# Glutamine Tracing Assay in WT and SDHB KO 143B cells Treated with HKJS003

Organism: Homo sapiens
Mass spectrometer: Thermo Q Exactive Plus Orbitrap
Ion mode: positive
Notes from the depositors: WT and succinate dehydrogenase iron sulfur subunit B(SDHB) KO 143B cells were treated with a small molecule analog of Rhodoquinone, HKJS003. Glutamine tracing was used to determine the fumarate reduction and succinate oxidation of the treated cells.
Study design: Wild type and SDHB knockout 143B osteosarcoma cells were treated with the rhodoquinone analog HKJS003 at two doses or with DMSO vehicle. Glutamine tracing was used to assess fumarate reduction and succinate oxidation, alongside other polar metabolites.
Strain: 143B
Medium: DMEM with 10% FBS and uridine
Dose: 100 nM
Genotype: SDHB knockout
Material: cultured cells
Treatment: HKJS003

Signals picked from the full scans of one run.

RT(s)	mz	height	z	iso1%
425	202.108	3.3e4	-	-
425	154.098	3.1e4	-	-
425	154.123	3.1e4	-	-
426	164.067	4.7e5	-	-
426	144.928	1.8e5	-	-
426	199.015	1.0e5	-	-
426	168.978	5.4e4	-	-
426	144.175	4.4e4	-	-
426	153.041	4.0e4	-	-
426	436.342	3.7e4	-	-
426	198.017	3.6e4	-	-
426	89.073	3.1e4	-	-
428	128.954	6.3e5	-	-
428	156.991	2.1e5	-	-
428	162.105	2.1e5	-	-
428	238.228	9.7e4	-	-
428	181.009	7.2e4	-	-
428	122.007	5.9e4	-	-
429	157.989	1.7e5	-	-
429	203.223	1.5e5	-	-
429	139.018	1.1e5	-	-
429	371.113	1.1e5	-	-
429	162.098	7.6e4	-	-
429	177.051	7.0e4	-	-
429	162.128	7.0e4	-	-
429	145.170	6.8e4	-	-
429	109.102	6.0e4	-	-
429	165.139	4.8e4	-	-
429	244.079	4.8e4	-	-
429	138.055	3.1e4	-	-
431	102.092	2.7e5	-	-
431	163.110	1.4e5	-	-
431	124.041	1.3e5	-	-
431	355.119	7.9e4	-	-
431	277.117	6.1e4	-	-
431	350.102	5.7e4	-	-
431	124.044	5.1e4	-	-
431	82.014	4.8e4	-	-
431	83.086	4.7e4	-	-
431	190.050	4.2e4	-	-
